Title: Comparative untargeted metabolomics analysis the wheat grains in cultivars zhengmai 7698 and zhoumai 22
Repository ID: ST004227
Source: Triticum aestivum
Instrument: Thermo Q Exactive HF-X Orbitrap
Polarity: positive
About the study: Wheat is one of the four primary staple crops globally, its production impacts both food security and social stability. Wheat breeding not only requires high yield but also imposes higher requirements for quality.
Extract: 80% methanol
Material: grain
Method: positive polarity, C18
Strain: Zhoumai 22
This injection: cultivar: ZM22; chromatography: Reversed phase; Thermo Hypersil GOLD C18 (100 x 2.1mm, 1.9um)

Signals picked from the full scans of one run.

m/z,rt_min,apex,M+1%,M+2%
573.417,10.41,9.1e6,35,-
295.195,10.41,8.9e6,18,-
542.322,10.41,8.5e6,-,-
867.707,10.41,8.4e6,60,24
603.535,10.41,5.6e6,47,-
677.460,10.41,5.3e6,41,-
403.318,10.41,5.0e6,-,-
925.643,10.41,5.0e6,54,-
683.484,10.41,4.8e6,45,-
361.280,10.41,4.7e6,33,-
373.226,10.41,4.5e6,-,-
405.334,10.41,4.4e6,-,-
744.552,10.41,4.4e6,-,-
377.221,10.41,3.9e6,-,-
851.639,10.41,3.8e6,52,-
661.465,10.42,1.6e7,38,-
395.208,10.42,8.6e6,21,-
363.182,10.42,7.7e6,-,-
350.303,10.42,7.2e6,-,-
715.408,10.42,7.1e6,36,-
641.404,10.42,6.6e6,38,-
659.450,10.42,6.3e6,38,-
654.479,10.42,5.5e6,31,-
704.616,10.42,5.3e6,-,-
605.443,10.42,4.3e6,43,-
917.720,10.43,2.5e7,-,-
449.303,10.43,2.5e7,33,-
911.731,10.43,1.6e7,62,22
539.392,10.43,1.3e7,36,-
927.726,10.43,6.7e6,-,-
349.271,10.43,5.4e6,-,-
783.396,10.43,5.0e6,33,-
951.726,10.43,4.3e6,59,-
993.628,10.43,4.1e6,-,-
709.391,10.43,3.8e6,-,-
479.313,10.43,2.4e7,30,-
631.492,10.43,1.5e7,43,-
425.377,10.43,1.0e7,38,-
495.308,10.43,8.7e6,37,-
505.174,10.43,7.0e6,-,-
433.308,10.43,5.3e6,-,-
407.367,10.43,5.0e6,32,-
609.428,10.43,4.1e6,48,-
463.318,10.44,1.2e7,40,-
507.365,10.44,8.5e6,33,-
562.164,10.44,7.8e6,-,-
499.157,10.44,7.3e6,24,-
365.303,10.44,5.7e6,-,-
851.383,10.44,3.8e6,-,-
431.169,10.45,8.6e6,-,-
433.404,10.45,7.8e6,-,-
356.293,10.45,7.2e6,-,-
335.292,10.45,6.7e6,-,-
573.163,10.45,5.9e6,-,-
548.296,10.45,5.0e6,32,-
467.350,10.46,1.4e7,32,-
347.294,10.46,6.9e6,20,-
611.355,10.46,3.7e6,-,-
463.261,10.47,2.7e7,31,-
481.365,10.47,1.5e7,27,-
233.117,10.47,1.2e7,-,-
207.102,10.47,1.0e7,-,-
721.356,10.47,7.7e6,44,-
641.148,10.47,7.3e6,22,-
1039.791,10.47,4.7e6,65,-
517.327,10.47,4.7e6,-,-
289.180,10.47,4.2e6,-,-
603.328,10.47,4.2e6,-,-
301.180,10.47,4.0e6,-,-
343.227,10.48,8.1e6,32,-
409.346,10.48,6.6e6,-,-
585.449,10.48,5.2e6,-,-
221.117,10.48,5.0e6,-,-
515.275,10.48,4.8e6,-,-
369.241,10.48,4.4e6,-,-
379.318,10.49,1.4e7,26,-
764.520,10.49,1.4e7,52,-
455.334,10.49,8.5e6,26,-
339.288,10.49,7.3e6,-,-
905.512,10.49,7.1e6,51,-
399.308,10.49,4.4e6,-,-
483.345,10.49,4.1e6,34,-
430.914,10.50,1.7e7,-,-
288.922,10.50,1.5e7,-,-
732.626,10.50,1.3e7,56,14
362.926,10.50,1.3e7,-,-
429.297,10.50,1.1e7,32,-
566.889,10.50,6.9e6,-,-
742.538,10.51,1.1e7,-,-
413.303,10.51,6.2e6,28,-
498.902,10.52,9.0e6,-,-
634.876,10.52,6.6e6,-,-
356.910,10.52,4.6e6,-,-
702.864,10.52,4.6e6,-,-
443.352,10.53,2.3e7,28,-
400.274,10.53,1.4e7,22,-
424.897,10.53,5.0e6,-,-
416.322,10.53,3.8e6,-,-
374.264,10.54,1.8e7,22,-
294.939,10.54,8.8e6,-,-
